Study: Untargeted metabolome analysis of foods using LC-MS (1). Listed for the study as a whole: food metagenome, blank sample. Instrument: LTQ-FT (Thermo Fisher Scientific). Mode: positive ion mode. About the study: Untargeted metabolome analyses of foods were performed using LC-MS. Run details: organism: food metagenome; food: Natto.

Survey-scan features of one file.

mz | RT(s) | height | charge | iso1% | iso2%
316.285 | 3927 | 2.6e5 | 1 | 23 | -
945.802 | 3936 | 1.5e5 | 2 | 58 | -
934.851 | 3939 | 5.1e5 | - | - | -
952.365 | 3939 | 4.4e5 | - | - | -
188.713 | 3939 | 2.2e5 | - | - | -
942.801 | 3939 | 1.3e5 | - | - | -
943.302 | 3941 | 1.1e6 | - | - | -
943.860 | 3941 | 4.7e5 | - | - | -
942.526 | 3941 | 4.2e5 | - | - | -
943.173 | 3941 | 4.2e5 | - | - | -
944.244 | 3941 | 3.3e5 | - | - | -
944.122 | 3941 | 3.2e5 | - | - | -
1090.599 | 3941 | 3.1e5 | - | - | -
944.040 | 3941 | 2.9e5 | - | - | -
943.088 | 3941 | 2.6e5 | - | - | -
944.939 | 3941 | 2.5e5 | - | - | -
945.022 | 3941 | 1.9e5 | - | - | -
941.539 | 3941 | 1.9e5 | - | - | -
943.005 | 3941 | 1.8e5 | - | - | -
945.110 | 3941 | 1.7e5 | - | - | -
961.369 | 3943 | 6.0e5 | - | - | -
943.951 | 3943 | 3.6e5 | - | - | -
944.824 | 3943 | 2.6e5 | - | - | -
927.287 | 3943 | 2.4e5 | - | - | -
945.203 | 3943 | 1.8e5 | - | - | -
948.524 | 3943 | 1.8e5 | 1 | 24 | -
962.425 | 3943 | 1.8e5 | - | - | -
953.392 | 3943 | 1.7e5 | - | - | -
935.829 | 3945 | 2.3e5 | - | - | -
1089.591 | 3948 | 5.4e5 | - | - | -
346.260 | 3950 | 5.4e5 | 1 | 16 | -
927.504 | 3962 | 1.8e5 | 1 | 55 | -
911.505 | 3964 | 1.5e5 | 1 | 57 | -
448.282 | 3966 | 1.6e5 | 1 | 30 | -
1013.536 | 3973 | 7.0e5 | 1 | 56 | 21
957.508 | 3973 | 2.2e5 | 1 | 50 | -
795.454 | 3977 | 3.2e5 | 1 | 49 | -
414.284 | 3977 | 2.3e5 | 1 | 25 | -
396.275 | 3977 | 1.3e5 | 1 | 24 | -
959.519 | 3980 | 1.3e5 | - | - | -
655.277 | 3983 | 8.3e5 | 1 | 38 | 10
1128.196 | 3990 | 1.6e5 | 3 | 200 | -
897.481 | 4000 | 2.0e5 | - | - | -
899.498 | 4006 | 1.0e6 | 1 | 50 | 18
1139.861 | 4006 | 1.3e5 | 3 | 158 | -
402.284 | 4010 | 8.8e5 | 1 | 26 | -
1152.172 | 4013 | 1.4e5 | 3 | 182 | -
1153.170 | 4017 | 2.1e5 | 1 | 24 | -
1153.505 | 4017 | 1.4e5 | - | - | -
1152.839 | 4021 | 2.5e5 | - | - | -
957.505 | 4024 | 8.4e5 | 1 | 48 | 21
958.504 | 4024 | 4.4e5 | 1 | 39 | 14
536.430 | 4027 | 2.7e5 | 1 | 34 | -
696.375 | 4032 | 1.9e5 | 1 | 41 | -
346.258 | 4032 | 1.5e5 | 1 | 19 | -
416.301 | 4043 | 1.1e6 | 1 | 25 | 4
899.502 | 4043 | 3.6e5 | 1 | 52 | 14
985.540 | 4045 | 2.8e5 | 1 | 64 | 21
1061.583 | 4054 | 1.4e5 | 1 | 32 | -
591.426 | 4056 | 1.4e5 | - | - | -
763.465 | 4059 | 2.4e5 | 1 | 46 | -
1044.614 | 4059 | 2.3e5 | 1 | 47 | -
605.442 | 4062 | 1.2e6 | 1 | 41 | -
441.373 | 4062 | 1.1e6 | 1 | 34 | 6
895.509 | 4062 | 9.5e5 | 1 | 53 | -
737.486 | 4062 | 8.9e5 | 1 | 48 | 13
423.363 | 4062 | 6.3e5 | 1 | 35 | -
581.385 | 4062 | 2.0e5 | 1 | 47 | -
749.448 | 4062 | 1.4e5 | 1 | 46 | -
459.384 | 4064 | 2.9e5 | - | - | -
500.411 | 4064 | 2.5e5 | - | - | -
482.400 | 4064 | 2.4e5 | 1 | 36 | -
897.532 | 4064 | 1.4e5 | - | - | -
1059.577 | 4067 | 6.4e5 | 1 | 57 | -
897.509 | 4068 | 2.0e5 | - | - | -
944.534 | 4078 | 7.9e5 | 1 | 34 | -
444.308 | 4078 | 2.0e5 | - | - | -
911.500 | 4080 | 1.4e5 | - | - | -
717.191 | 4083 | 3.2e5 | 1 | 44 | 65
721.187 | 4083 | 1.5e5 | 1 | 37 | -
811.449 | 4086 | 4.7e5 | 1 | 43 | 14
1001.534 | 4088 | 6.5e5 | 1 | 57 | 21
1157.552 | 4088 | 3.1e5 | 3 | 175 | -
927.530 | 4091 | 1.8e5 | 1 | 52 | 19
517.349 | 4094 | 1.4e5 | 1 | 29 | -
983.523 | 4096 | 1.7e5 | 1 | 53 | -
985.540 | 4104 | 7.7e5 | 1 | 55 | 19
967.531 | 4104 | 2.2e5 | 1 | 55 | 19
1085.559 | 4109 | 4.7e5 | 1 | 56 | -
330.228 | 4116 | 1.9e5 | 1 | 15 | -
797.228 | 4119 | 1.7e5 | - | - | -
779.460 | 4123 | 3.2e5 | 1 | 46 | 16
797.716 | 4123 | 1.5e5 | - | - | -
547.397 | 4130 | 1.6e5 | - | - | -
944.531 | 4146 | 2.4e5 | 1 | 37 | 10
987.519 | 4153 | 3.9e5 | 1 | 51 | 16
887.607 | 4156 | 2.7e5 | 1 | 49 | 14
550.447 | 4189 | 6.5e5 | 1 | 38 | -
444.307 | 4202 | 2.3e5 | 1 | 22 | -
536.432 | 4204 | 3.9e5 | 1 | 35 | 7
